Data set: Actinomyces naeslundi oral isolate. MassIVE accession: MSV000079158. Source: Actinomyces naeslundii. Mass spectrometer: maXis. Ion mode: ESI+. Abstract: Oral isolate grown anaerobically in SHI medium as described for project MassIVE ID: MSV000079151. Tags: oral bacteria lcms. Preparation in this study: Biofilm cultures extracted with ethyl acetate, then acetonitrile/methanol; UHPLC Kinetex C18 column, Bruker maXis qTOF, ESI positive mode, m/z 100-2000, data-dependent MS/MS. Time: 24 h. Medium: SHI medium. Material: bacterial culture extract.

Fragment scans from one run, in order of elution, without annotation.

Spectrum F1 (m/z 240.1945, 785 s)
240.1950=999
227.0925=44
211.1222=57
184.1388=46
181.1584=208
171.1016=72
163.1469=86
152.1069=99
123.1179=67
122.0953=57
111.0828=89
109.0637=77

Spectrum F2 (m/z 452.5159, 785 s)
452.5179=999
450.3170=98
448.8864=84
447.2393=56
435.3161=66
409.2149=98
405.2630=98
387.3364=60
381.3240=84
375.1042=106
345.2197=84
340.9546=78
337.8674=102
267.1917=112
265.1850=118
258.2787=82
242.2769=104
165.0488=70

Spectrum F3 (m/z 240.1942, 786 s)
240.1944=999
222.1857=162
211.1193=59
181.1628=80
173.0754=40
163.1393=66
154.1213=62
153.1617=72
152.1118=39
97.0651=103

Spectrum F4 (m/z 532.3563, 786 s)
532.3570=999
530.5118=36
530.4385=31
530.3743=27
529.9894=32
529.3820=74
522.3792=37
493.3282=31
485.8334=27
485.3378=29
465.2458=32
419.3550=37
415.7833=37
386.1584=29
371.2750=44
329.2511=31
326.8848=34
270.9797=54
262.9309=25
260.9493=35
260.1982=32
235.1250=25
234.1160=33
208.2088=32
195.2055=41
150.0984=46
132.9848=42
107.0487=45

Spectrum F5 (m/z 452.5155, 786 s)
452.5179=999
450.3889=48
450.3340=78
435.3203=76
430.9341=95
395.1346=101
351.2585=93
323.2320=53
320.8641=88
320.1266=65
318.8992=124
303.2348=67
297.9796=101
295.1692=90
272.9973=59
270.8706=120
267.1559=114
244.0800=97
228.2599=93
227.9631=97
219.2113=107
184.8795=109
184.0578=114
173.0754=120
169.1237=99
107.9608=116
90.9754=120

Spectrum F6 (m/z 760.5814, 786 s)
760.5906=385
758.6017=89
757.5608=106
727.5600=74
712.3835=88
685.8109=85
626.8994=155
625.7986=85
621.4747=74
556.4316=75
554.9069=100
542.4857=91
462.4639=85
405.9163=86
369.1727=86
298.8873=86
294.8581=85
260.9307=89
244.9732=74
226.9454=82
185.0726=128
184.0725=999
158.9619=92
146.9936=102
137.0968=82
135.1140=88
135.0009=78
124.9986=82

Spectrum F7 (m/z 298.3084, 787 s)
298.3105=999
296.2816=52
285.1451=73
257.1096=81
256.2614=122
254.9855=116
250.9938=97
184.8867=120
103.0730=108

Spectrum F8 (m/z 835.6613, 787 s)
835.6708=532
833.6481=96
833.5646=113
832.5896=223
831.6917=99
777.5793=121
775.6118=83
734.8956=96
655.6263=98
654.6034=104
653.6017=133
652.5956=304
650.5844=112
628.6100=84
610.5881=83
601.1776=81
583.8832=112
566.9075=99
542.4742=89
523.6174=86
467.5454=81
302.8989=89
260.9726=105
226.9491=338
185.0800=175
184.0716=999
125.0022=90
111.1123=81

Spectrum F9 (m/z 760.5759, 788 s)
760.5793=520
758.5906=187
758.5450=127
757.5432=129
757.0620=123
727.4905=139
719.4876=105
717.5404=137
626.9147=98
609.8949=111
543.4759=109
421.9257=115
359.3542=115
357.0865=149
355.2686=109
354.9499=105
304.9702=137
270.9735=119
218.9787=107
216.9158=105
185.0764=149
184.0714=999
184.0309=159
166.1476=102
150.1301=125
143.0083=98
135.0012=143
124.9999=227

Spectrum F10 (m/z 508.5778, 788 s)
508.5786=999
505.4027=46
505.2908=68
467.3946=39
466.3669=41
466.2680=44
465.3767=48
312.9846=48
309.2705=41
289.1109=53
285.2997=30
284.3308=32
284.2869=53
281.3000=31
271.3195=45
270.9755=49
270.3206=50
254.2816=39
254.2518=48
242.9124=30
238.8967=33
226.9546=32
217.9373=27
193.9590=27
185.8903=41
184.1226=28
184.0686=38
135.0001=42

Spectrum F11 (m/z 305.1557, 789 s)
305.1547=999
303.1808=58
303.1413=56
286.2855=62
266.9185=34
238.9090=57
135.0029=54

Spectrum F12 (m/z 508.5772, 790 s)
508.5801=999
506.5653=25
505.5319=24
501.5884=47
500.7108=39
492.9786=39
471.2918=31
467.3511=26
465.3367=60
373.0215=42
318.8954=25
315.0050=38
293.8335=29
289.1445=36
284.3253=31
271.2734=30
271.0604=28
270.3239=42
262.1825=25
256.3025=39
226.9483=74
177.9529=39
163.1442=35
149.1318=43
135.0031=62
128.9557=41

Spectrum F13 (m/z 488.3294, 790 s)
488.3286=999
486.2542=51
449.3691=60
447.3353=75
445.4015=60
420.8915=69
375.1849=72
372.8985=63
364.2293=73
353.9077=63
352.8826=62
352.8116=62
340.3960=60
336.9240=54
271.1750=75
270.9883=76
265.9664=62
256.2611=69
247.1396=50
226.9592=85
217.9459=57
217.0859=50
216.9219=82
200.9495=71
184.8875=51
183.0357=76
158.9628=101
134.9982=81

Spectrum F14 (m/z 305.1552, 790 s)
305.1575=999
303.1860=51
303.1306=97
288.2416=80
276.1233=63
275.1518=74
245.8366=67
242.8625=61
238.8996=63
177.0753=93
166.8793=72
135.0005=91

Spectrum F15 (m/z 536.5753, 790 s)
536.5752=999
521.3103=111
515.3023=100
496.3515=105
495.3677=86
495.3322=84
492.5501=80
477.3277=93
447.3231=84
422.4568=91
413.8535=89
400.9034=97
390.2596=95
389.2381=88
372.2762=95
362.9239=79
311.2860=95
305.2201=113
299.3000=82
285.2994=97
284.2964=207
270.3302=93
265.9606=147
226.9513=109
182.1912=86
144.9328=118
143.0891=97
135.0097=84

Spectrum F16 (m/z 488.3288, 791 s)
488.3297=999
486.3946=115
485.3154=117
447.3483=102
447.2178=96
424.3118=114
420.8818=96
420.2262=100
418.9258=98
406.2448=98
378.2132=92
363.2804=96
362.9125=90
354.9943=100
353.9133=125
352.8973=98
309.2002=117
270.9719=162
232.1345=135
226.9500=98
216.9179=110
216.2012=90
200.9501=106
198.1051=90
163.0451=96
162.0504=96
158.9654=191
135.0005=92

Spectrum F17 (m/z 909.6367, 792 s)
909.6426=999
907.6786=157
905.6965=141
843.2477=100
804.0341=100
782.5878=110
775.5607=104
727.5754=131
726.5612=108
681.6366=100
659.6199=98
658.5827=102
654.6152=172
624.8624=96
582.9401=96
566.8972=118
519.8300=131
505.9034=125
477.1035=98
411.0686=108
348.2471=112
336.9197=112
317.2201=96
270.9653=116
226.9503=290
158.9646=133
151.9693=106
135.0005=98

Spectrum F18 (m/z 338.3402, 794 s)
338.3413=999
322.3183=47
321.3144=247
304.3078=24
303.3031=83
296.3007=25
282.2772=22
268.2620=31
254.2464=34
240.2303=24
237.2184=23
212.2001=30
198.1831=21
184.1677=39
177.1637=24
170.1512=20
163.1444=19
156.1406=24
153.1294=26
149.1287=42
142.1192=20
135.1153=34
128.1052=24
123.1176=24
121.1021=21
114.0922=21
109.0997=24
107.0856=25

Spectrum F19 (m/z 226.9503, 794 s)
225.1375=799
209.1171=728
184.2104=999
183.0920=699
167.1494=600
166.1602=814
158.9693=814
158.0973=328
145.9505=714
128.9602=899
128.1456=685

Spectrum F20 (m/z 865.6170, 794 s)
865.6194=999
795.8088=140
793.4879=177
748.5317=166
667.4649=160
666.4946=185
598.3986=208
563.1364=157
544.4997=230
543.4829=188
540.8986=143
528.8603=138
527.2618=196
493.3456=174
492.4221=157
447.9253=146
446.9107=149
410.2177=166
381.3043=152
270.9770=163
258.9187=182
253.1548=140
237.9162=146
217.9342=196
216.9230=168
200.9529=278
184.0684=140
146.9742=166

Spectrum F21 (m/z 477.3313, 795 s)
477.3298=999
475.4244=79
475.3194=482
474.4035=66
474.3428=45
474.2951=72
440.2545=116
435.3283=58
434.3157=85
433.3457=112
433.2628=66
422.2973=68
413.2586=50
410.3629=62
399.2156=72
388.1826=48
360.3239=93
343.9191=105
314.1544=120
270.9797=95
266.1060=87
245.0727=137
179.0698=85
169.9943=143
163.1138=87
135.0039=108
107.0466=93

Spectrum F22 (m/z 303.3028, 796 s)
301.1449=555
301.1035=763
241.1720=902
240.9897=319
211.1683=708
196.1463=999
183.1623=569
109.1010=777
95.0831=569

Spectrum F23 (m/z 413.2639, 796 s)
413.2657=999
411.4822=63
411.3481=84
411.3040=112
411.2624=141
410.4699=151
410.4314=54
408.8121=34
384.3416=80
358.1399=57
347.2488=46
302.1508=68
301.1363=80
277.9153=35
225.0425=68
216.9238=53
186.2213=113

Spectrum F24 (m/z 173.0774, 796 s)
173.0765=999
170.0826=59
160.1005=77
135.1046=46
130.0133=48

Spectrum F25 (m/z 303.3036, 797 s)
303.3006=999
301.1935=727
301.1451=727
243.9370=781
236.9259=636
195.1749=472
195.1532=381

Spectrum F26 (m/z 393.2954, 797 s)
393.2984=999
391.2670=89
391.2277=116
390.2560=131
350.2856=82
350.1962=57
338.3467=118
325.0055=107
289.9303=97
281.1803=120
264.2653=179
226.9515=86
213.2384=116
190.9633=103
190.9220=139
184.0739=89
183.1004=95
168.0074=124
167.0351=175
149.0207=177
124.9976=95

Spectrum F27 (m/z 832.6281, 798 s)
830.6925=249
776.8754=157
744.6223=140
697.7821=140
653.6180=172
651.5813=180
647.4860=143
634.8674=206
626.8395=258
590.8669=166
499.3181=180
497.5808=152
496.3059=524
495.5682=183
495.3599=160
495.2993=953
494.5596=424
491.3145=140
477.3299=160
448.3510=183
361.3222=169
264.2683=166
226.9527=232
186.0783=146
184.0724=999
179.1418=143
150.1280=355
135.0977=137

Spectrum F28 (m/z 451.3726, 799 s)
451.3708=999
449.4687=240
449.3435=557
448.3344=202
421.3127=126
413.2712=289
409.3117=207
402.8468=339
385.1775=295
381.2970=344
366.9849=158
314.9948=279
301.1453=268
270.9821=339
266.2849=126
253.8712=257
248.0198=262
244.9173=197
242.2846=371
232.9087=240
200.8628=295
164.9313=295

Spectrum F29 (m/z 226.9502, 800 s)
224.2016=241
186.1101=387
184.2090=500
169.0875=327
158.9639=999
143.9618=482
142.1551=405
114.9555=525
111.1164=594
90.9811=293

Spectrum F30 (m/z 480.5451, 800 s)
480.5488=999
478.5288=78
478.3959=92
478.3252=146
478.2392=104
477.2648=85
464.5205=122
448.7642=68
442.9817=82
441.3788=97
441.2952=122
439.3066=139
427.2814=104
426.2617=94
425.2626=113
413.3277=87
394.2583=203
381.3357=104
344.8649=106
326.2086=99
266.1063=141
264.2622=160
243.9464=108
226.9460=122
216.9270=191
200.9530=104
184.8876=87
179.0859=85

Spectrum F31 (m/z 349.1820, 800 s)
349.1825=999
343.2811=78
335.1366=133
306.2644=80
265.9569=68
264.2704=213
184.0686=72
151.1169=96
150.1275=129
127.1474=102

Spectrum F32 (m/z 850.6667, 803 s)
850.6730=999
848.7542=196
847.6935=167
813.1071=173
805.4526=182
701.5837=153
686.6745=253
684.6497=145
667.6602=170
666.6166=145
642.8663=179
599.4906=190
542.4697=145
538.8552=162
482.4269=159
480.8371=182
477.3478=159
342.8317=204
314.0667=165
310.9214=150
302.2170=162
245.9431=179
244.9797=139
243.9528=185
200.9504=170
189.1348=150
173.0729=142
146.9804=142

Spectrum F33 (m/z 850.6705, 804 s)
850.6724=999
847.4672=124
783.8310=119
711.8634=132
702.8572=117
685.6572=138
684.6509=128
666.8323=107
653.8118=105
645.8517=105
592.3680=117
585.0042=115
510.8401=111
401.9211=126
372.0924=109
336.9391=126
318.9349=165
296.8985=111
293.2167=105
286.9527=107
270.9756=149
244.9784=218
242.0850=124
226.9520=159
189.1348=180
158.9620=115
150.1180=113
146.9816=245

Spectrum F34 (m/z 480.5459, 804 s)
480.5504=999
478.3344=261
478.2917=108
477.4825=84
477.3346=96
461.3435=80
441.2704=100
423.3209=110
414.9885=112
413.3360=80
411.1136=104
383.3127=100
354.2678=86
328.9067=122
275.1225=102
274.8816=86
273.1388=112
268.3021=116
268.1198=133
262.9504=82
257.9240=135
237.0762=100
222.1027=116
218.9169=88
217.0979=116
216.9250=110
184.8850=120
135.0030=100

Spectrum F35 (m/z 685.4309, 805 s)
685.4355=999
683.9260=64
683.8167=79
683.4758=55
682.6426=60
671.9507=65
642.9722=58
618.5663=65
618.5035=99
617.5160=86
617.4679=60
559.9351=65
552.8464=57
547.8554=84
539.1652=67
484.9700=57
481.9114=60
420.8783=60
325.2768=67
324.8911=70
311.9259=60
231.1717=60
226.9518=76
200.9476=60
164.0099=62
150.1279=425
146.0013=67
121.9877=65

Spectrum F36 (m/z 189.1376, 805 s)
189.1387=999
175.1396=95
174.1143=55
173.0756=121
172.1108=73
170.0906=59
164.9850=54
159.0850=60
150.1238=178
149.1209=335
148.1494=91
147.1071=77
135.1580=55
135.0975=93
135.0077=39
134.0955=496
120.9633=69
120.0763=101
109.0887=69

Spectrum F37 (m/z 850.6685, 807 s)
850.6727=999
848.5690=64
847.2535=50
829.7631=47
781.6044=44
718.8777=62
670.6193=59
668.6426=42
631.8681=47
510.3054=42
497.2886=44
492.9756=47
400.9441=47
362.9304=44
329.9436=41
328.8925=42
300.2885=52
300.0724=43
270.9823=93
265.9605=41
226.9503=79
200.9469=47
189.1390=132
184.0742=57
175.0502=43
158.9671=44
146.9850=49
90.9794=46

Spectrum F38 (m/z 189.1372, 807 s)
189.1385=999
175.1292=122
174.1190=80
173.1097=114
172.1108=120
164.9851=68
158.1001=93
151.1293=114
149.1202=967
146.0879=116
135.1035=160
134.0950=931
106.0648=101

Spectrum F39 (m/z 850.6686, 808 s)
850.6722=999
848.6268=78
782.5504=50
781.6209=49
702.4855=48
694.0868=47
686.6613=51
670.6033=57
668.6583=51
509.5502=48
443.9461=51
380.9514=82
378.9187=54
369.9023=48
361.8600=47
329.3329=51
316.0025=49
311.0057=49
301.0453=49
273.1850=57
226.9492=56
217.9463=71
216.9287=52
200.9476=57
189.1389=206
189.0486=54
158.9671=62
146.9792=47

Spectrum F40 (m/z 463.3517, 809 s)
463.3539=999
461.3810=313
461.3397=202
460.4550=63
460.3610=77
460.3235=72
457.9984=57
452.8254=86
444.7977=83
423.3334=54
417.8315=44
401.1592=50
387.3603=75
373.2029=51
326.8995=53
326.8167=77
270.9790=77
267.9603=72
260.9482=78
243.9389=78
242.2864=51
224.2375=77
200.9448=86
158.9646=57
140.0771=84
137.0037=75
135.0100=72
132.9872=95

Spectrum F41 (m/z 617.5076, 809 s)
617.5005=229
615.4445=194
614.4521=126
579.2786=175
578.2919=310
577.2885=310
558.1818=156
523.2238=259
522.2277=345
521.2244=649
498.1632=126
414.1175=124
353.9196=138
335.0682=360
333.0672=999
317.0518=259
316.0569=196
315.1151=128
315.0576=355
285.0143=135
237.1069=180
226.9518=163
158.9595=135
150.1262=217
137.1296=131
135.0031=390
129.9908=133
125.9944=145

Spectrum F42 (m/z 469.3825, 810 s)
469.3870=999
467.7952=61
467.5327=166
467.4118=68
467.2702=98
466.5311=220
464.4694=73
459.8273=120
434.3620=50
429.2669=72
401.9288=48
360.9292=77
330.2400=54
311.1882=84
287.0674=98
283.2664=93
265.9565=88
255.2303=113
202.2106=59
200.9497=64
182.8907=111
172.9865=100

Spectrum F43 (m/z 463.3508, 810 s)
463.3549=999
461.4585=82
461.3395=317
460.3737=97
460.3140=62
448.4568=99
435.9521=103
394.2240=136
349.1880=105
337.0451=77
329.9398=116
326.2700=93
311.9927=58
310.8583=52
271.1133=146
268.9352=84
260.9502=110
243.9490=190
242.9281=62
226.9506=75
214.2541=97
200.9505=157
191.1780=118
184.0741=112
177.9904=105

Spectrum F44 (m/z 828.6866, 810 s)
826.6900=111
826.6412=105
812.6948=143
811.6863=469
810.6826=482
666.6351=132
650.6307=130
649.6337=224
648.6326=310
632.6226=102
631.6159=140
630.6191=129
559.8502=86
366.3867=89
292.2941=106
283.2874=145
264.2682=860
252.2687=257
226.9501=122
184.0742=145
165.1463=84
164.1680=84
164.1435=999
158.9592=86
134.9991=149
134.1004=86
127.0891=85
111.1228=101

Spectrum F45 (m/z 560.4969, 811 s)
560.5007=999
558.5569=368
558.4194=88
558.3711=142
557.3855=67
525.7739=78
521.2386=83
514.3586=74
513.3503=152
496.1308=59
492.1801=78
475.0200=75
473.8496=66
457.3044=74
447.8839=59
421.9037=94
379.1512=62
358.6868=82
353.9196=157
345.1683=88
270.9735=88
253.2280=117
226.9697=58
226.9475=74
218.9140=59
163.1496=75
158.9570=96
132.9872=82

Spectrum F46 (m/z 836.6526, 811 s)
836.6610=260
834.5857=28
777.5977=35
776.5748=32
768.8207=35
750.4999=27
687.4594=28
685.4335=53
670.4813=29
657.6088=40
652.5920=67
626.8452=32
600.8656=34
530.8561=29
495.5679=30
254.1600=40
239.9686=28
226.9470=49
185.0827=27
184.0716=56
178.1674=29
175.1502=30
174.9395=27
174.0835=101
173.0778=999
135.0054=27
132.9872=28
125.0000=30

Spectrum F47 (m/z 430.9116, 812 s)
429.3732=128
429.3294=95
428.3026=126
390.9644=109
388.2343=81
364.9330=90
362.3258=152
320.8679=78
318.8604=100
301.1282=117
300.1654=86
294.9454=93
252.8861=136
248.2363=102
247.2527=128
243.2135=126
237.2264=109
228.1105=55
227.9567=233
226.9517=999
168.0953=112
158.9662=295

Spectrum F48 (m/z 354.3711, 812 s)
354.3719=999
352.3563=39
349.7238=26
335.1770=29
313.1433=36
300.3033=27
288.1982=74
285.3032=40
284.2923=79
282.2724=45
249.2156=34
229.7758=24
227.2097=62
226.9617=88
218.9151=91
185.0719=47
175.0369=40
160.9228=26
116.0691=58
102.0956=56

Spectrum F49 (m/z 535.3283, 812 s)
535.3315=999
533.4777=77
533.4409=84
533.3677=145
533.3354=123
532.5909=82
528.5247=86
518.5748=90
496.2948=92
495.3065=112
463.5263=84
433.2014=81
401.9528=79
401.8411=99
397.8733=106
343.0307=88
328.3332=115
326.3383=88
314.9985=103
300.2887=227
285.2997=152
284.2950=513
282.2793=97
276.9809=92
270.3137=105
265.9637=84
172.1682=90
129.9908=105

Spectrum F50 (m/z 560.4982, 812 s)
560.5032=999
558.5585=794
558.4197=59
557.4606=85
557.3761=89
520.3211=62
517.4378=82
515.3665=77
513.3411=102
494.9301=56
479.1192=59
420.8759=65
401.2110=59
340.9623=76
336.9172=73
325.0346=65
301.8884=58
271.9814=74
270.9920=65
245.1510=73
241.1910=61
226.9547=65
224.8787=65
200.9507=55
200.1218=79
192.9156=60
135.0192=71
135.0007=72

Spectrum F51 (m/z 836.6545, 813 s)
836.6624=297
833.6262=23
709.5504=26
685.4355=32
654.6265=26
653.5953=23
652.5939=57
650.5846=33
530.8607=24
528.9869=22
498.8963=27
494.5721=35
440.9529=23
362.9228=25
287.0067=24
252.0546=29
226.9527=54
184.0735=45
178.1559=45
175.1712=23
175.1228=32
175.0843=24
175.0317=31
174.0813=38
173.0788=999
150.1266=27
136.1130=30
123.1202=24
